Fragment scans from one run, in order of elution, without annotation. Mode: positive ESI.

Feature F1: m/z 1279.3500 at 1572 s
x = [281.0232, 282.1392, 283.0198, 325.0262, 341.0529, 355.1021, 356.2046, 357.2310, 429.1215, 430.1635, 431.1257, 432.1940, 503.1558, 504.1574, 505.2692, 506.2052, 1261.5021, 1262.3679]
ab = [47, 29, 21, 24, 36, 100, 57, 47, 71, 57, 49, 17, 41, 27, 35, 19, 26, 22]

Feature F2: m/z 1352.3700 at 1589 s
x = [280.9833, 282.0702, 325.0713, 326.0280, 326.9461, 340.9807, 342.0320, 343.0837, 355.0720, 356.0731, 357.0337, 429.0906, 430.0505, 431.1011, 503.1795, 504.1539, 505.0733, 1335.4641]
ab = [34, 8, 20, 12, 13, 38, 16, 12, 80, 39, 30, 100, 44, 34, 38, 24, 17, 16]

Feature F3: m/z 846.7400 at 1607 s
x = [547.5522, 548.5616, 549.5446, 574.5737, 575.5784, 599.6254, 600.5749, 601.5753, 811.8040, 828.8561, 829.8356]
ab = [13, 31, 30, 10, 10, 5, 20, 27, 8, 12, 100]

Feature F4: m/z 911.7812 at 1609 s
x = [291.2325, 347.2590, 881.6131]
ab = [100, 13, 10]

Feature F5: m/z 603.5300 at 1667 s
x = [135.1521, 149.1653, 245.2580, 247.3002, 263.2777, 264.2997, 265.2852, 266.2703, 319.3355, 320.3194, 321.3156, 339.3244, 340.3129, 510.5592, 528.5358, 529.5365, 546.5560, 584.5786]
ab = [18, 15, 16, 24, 39, 37, 100, 39, 52, 61, 22, 29, 23, 21, 57, 19, 64, 17]

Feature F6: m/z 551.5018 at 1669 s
x = [123.1597, 125.1407, 137.1027, 165.1504, 221.2359, 239.2428, 413.3462, 495.4077]
ab = [10, 4, 13, 6, 12, 100, 4, 5]

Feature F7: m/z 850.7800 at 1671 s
x = [550.5330, 551.5532, 552.5607, 553.5363, 575.5712, 576.5762, 577.5378, 578.4991, 579.5578, 833.7886]
ab = [8, 27, 69, 58, 25, 87, 100, 7, 7, 10]

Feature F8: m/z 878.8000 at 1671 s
x = [575.6725, 577.6246, 578.7133, 579.6982, 580.6502, 581.6546, 597.5712, 599.6147, 601.6318, 603.6333, 604.6312, 605.6396, 623.5922, 861.9515]
ab = [9, 15, 10, 8, 8, 4, 76, 69, 11, 8, 11, 6, 100, 14]

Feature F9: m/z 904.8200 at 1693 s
x = [602.6139, 603.6763, 604.6401, 605.5881, 606.6675, 607.6509, 630.6673, 631.6186, 886.8834, 887.8953]
ab = [5, 40, 100, 83, 5, 4, 7, 6, 10, 29]

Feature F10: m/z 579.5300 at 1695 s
x = [121.1607, 135.1802, 136.1675, 150.1902, 166.2049, 265.3168, 266.3043, 267.3069, 313.3638, 314.3525, 321.3375, 322.3766, 504.5865]
ab = [5, 16, 7, 5, 4, 100, 97, 12, 15, 18, 13, 16, 17]

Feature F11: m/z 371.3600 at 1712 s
x = [135.1270, 147.1516, 161.1838, 162.1502, 175.1905, 190.1903, 204.2348, 215.1601, 216.2219, 230.2286, 234.2466, 243.2255, 244.2397, 258.2367, 259.3052, 260.2976, 274.2742, 288.3148]
ab = [28, 33, 32, 28, 28, 29, 35, 29, 43, 30, 33, 43, 100, 63, 35, 65, 53, 53]

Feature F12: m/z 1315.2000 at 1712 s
x = [387.0834, 590.6399, 715.5254, 911.7581, 927.1495, 1078.0087, 1225.9651, 1230.4572, 1253.3239, 1257.1382, 1271.0342, 1287.6897, 1294.0131, 1297.0422, 1298.0181, 1305.8779, 1313.5802, 1315.1901]
ab = [6, 5, 4, 4, 5, 4, 6, 6, 7, 4, 4, 4, 7, 32, 79, 11, 14, 100]

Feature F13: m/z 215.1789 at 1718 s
x = [93.1149, 95.1188, 105.1009, 107.0757, 119.1155, 121.1517, 131.1415, 133.1459, 145.0629, 147.1782, 159.1400, 173.2024, 187.1506]
ab = [5, 9, 31, 13, 50, 26, 18, 83, 43, 15, 100, 53, 79]

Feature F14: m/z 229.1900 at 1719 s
x = [93.0690, 107.0539, 119.1494, 121.1042, 133.1624, 135.1170, 145.1217, 147.1098, 159.1615, 161.2061, 169.1939, 173.2142, 187.1949, 201.1732]
ab = [5, 10, 62, 32, 69, 61, 27, 100, 60, 9, 5, 91, 53, 64]

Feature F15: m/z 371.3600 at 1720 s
x = [135.1092, 147.1295, 149.1452, 161.1947, 175.1947, 176.2267, 190.2118, 204.2042, 216.2059, 230.2115, 234.2553, 243.2659, 244.2534, 258.2771, 259.2952, 260.2883, 274.2895, 288.2849]
ab = [36, 34, 33, 42, 28, 31, 32, 37, 47, 33, 33, 46, 100, 52, 34, 61, 43, 50]

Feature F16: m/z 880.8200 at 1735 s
x = [577.6646, 578.6606, 579.6539, 580.6640, 581.6590, 605.7087, 606.6884, 607.6701, 863.9586]
ab = [28, 84, 97, 81, 77, 25, 81, 100, 16]

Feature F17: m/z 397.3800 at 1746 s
x = [135.1467, 147.1444, 149.1524, 161.1948, 175.1830, 189.2083, 203.1893, 215.1868, 217.2090, 229.2114, 243.2494, 257.2614, 261.2646, 285.2783, 287.2895, 299.3005, 301.2894, 315.3436]
ab = [58, 46, 42, 71, 43, 58, 63, 38, 29, 35, 100, 86, 57, 34, 50, 41, 39, 55]

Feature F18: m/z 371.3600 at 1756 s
x = [135.1391, 147.1289, 161.1681, 162.1459, 175.1753, 176.1872, 204.1666, 215.1437, 216.1824, 230.2218, 234.2232, 243.2300, 244.2180, 258.2444, 259.2710, 260.2546, 274.2664, 288.2935]
ab = [31, 34, 38, 32, 30, 28, 34, 31, 44, 36, 35, 48, 100, 69, 34, 65, 48, 52]

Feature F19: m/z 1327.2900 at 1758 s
x = [674.8730, 675.7245, 676.9100, 686.6447, 689.4233, 751.6877, 1008.6449, 1019.4413, 1028.3235, 1267.0280, 1269.5780, 1279.1760, 1280.1461, 1300.9783, 1308.8746, 1310.1056, 1311.1008]
ab = [39, 9, 42, 37, 48, 21, 6, 5, 25, 25, 100, 28, 32, 22, 23, 46, 8]

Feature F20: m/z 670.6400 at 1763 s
x = [283.3413, 285.2324, 303.1701, 311.3170, 312.3760, 313.3285, 369.3761, 370.4131, 371.3983, 397.2736, 439.1523, 523.4736, 610.5446, 625.5477, 634.7759, 635.5753, 652.6480, 653.6668]
ab = [27, 16, 34, 41, 19, 17, 17, 28, 23, 7, 6, 9, 6, 11, 6, 11, 100, 28]

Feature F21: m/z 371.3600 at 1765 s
x = [135.1275, 147.1400, 148.1428, 161.1408, 162.1398, 176.1729, 190.1746, 203.1696, 216.2729, 234.2237, 243.2372, 244.2424, 245.2419, 258.2676, 259.2821, 260.2725, 274.2827, 288.3512]
ab = [36, 34, 30, 37, 42, 31, 31, 30, 44, 37, 40, 100, 37, 61, 48, 67, 50, 55]

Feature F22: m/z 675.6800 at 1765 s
x = [135.1167, 147.1176, 161.1326, 305.2456, 306.2489, 307.2519, 369.3522, 370.3550, 371.3592]
ab = [4, 5, 5, 92, 100, 24, 10, 20, 10]

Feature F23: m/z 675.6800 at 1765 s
x = [305.2831, 306.2545, 307.2675, 370.3165]
ab = [100, 92, 21, 6]

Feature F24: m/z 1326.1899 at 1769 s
x = [592.7296, 663.7742, 675.7181, 793.6131, 847.7151, 893.8250, 961.6896, 1069.0619, 1092.5598, 1144.0853, 1154.9653, 1246.5347, 1254.1385, 1266.3284, 1268.8038, 1296.4530, 1298.3108, 1308.4773]
ab = [24, 27, 43, 33, 39, 25, 36, 31, 25, 24, 61, 37, 40, 100, 57, 89, 45, 26]

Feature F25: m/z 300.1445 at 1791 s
x = [160.0714, 168.1507, 199.0922, 200.0636, 215.2007, 237.2982, 240.2401, 242.1021, 244.2033, 254.1263, 255.2397, 256.2565, 258.2140, 259.0787, 264.1035, 265.1828, 282.2055, 283.1331]
ab = [5, 8, 58, 25, 6, 7, 17, 5, 9, 10, 7, 6, 8, 5, 11, 6, 85, 100]

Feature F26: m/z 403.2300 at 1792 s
x = [283.2859, 284.2831, 329.1553, 385.2967]
ab = [100, 22, 19, 9]

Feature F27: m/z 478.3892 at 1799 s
x = [157.0894, 391.2449, 393.2079, 417.3404, 418.2045, 419.2895, 420.2903, 421.2014, 434.3394, 435.2733, 436.3770, 442.4230, 443.2815, 459.4172, 460.3671, 461.2770, 462.0707, 469.2991]
ab = [10, 16, 20, 14, 39, 23, 21, 16, 12, 11, 13, 15, 30, 30, 100, 99, 10, 17]

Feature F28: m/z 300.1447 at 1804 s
x = [101.1319, 168.1197, 199.1391, 200.1779, 225.2711, 229.1075, 240.2737, 243.2419, 258.1737, 259.1034, 264.2851, 265.2896, 272.2344, 282.1913, 283.1434]
ab = [5, 4, 40, 34, 5, 5, 18, 8, 8, 4, 7, 4, 6, 75, 100]

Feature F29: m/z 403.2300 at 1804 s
x = [283.2933, 284.2652, 329.1526, 384.2708, 385.2623]
ab = [100, 23, 23, 5, 9]

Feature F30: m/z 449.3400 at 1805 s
x = [141.1445, 142.1142, 239.1178, 289.1555, 290.2513, 291.1593, 309.2555, 335.1207, 361.3055, 369.2976, 389.2424, 391.2703, 403.2676, 405.2861, 413.3307, 431.3437, 432.2610, 449.3348]
ab = [16, 13, 17, 9, 22, 20, 10, 40, 13, 20, 37, 20, 14, 15, 15, 100, 17, 74]

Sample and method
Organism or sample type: Homo sapiens
Acquired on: LTQ Velos ETD
Method: LC-MS/MS lipidomics, positive mode
Material: blood plasma
Data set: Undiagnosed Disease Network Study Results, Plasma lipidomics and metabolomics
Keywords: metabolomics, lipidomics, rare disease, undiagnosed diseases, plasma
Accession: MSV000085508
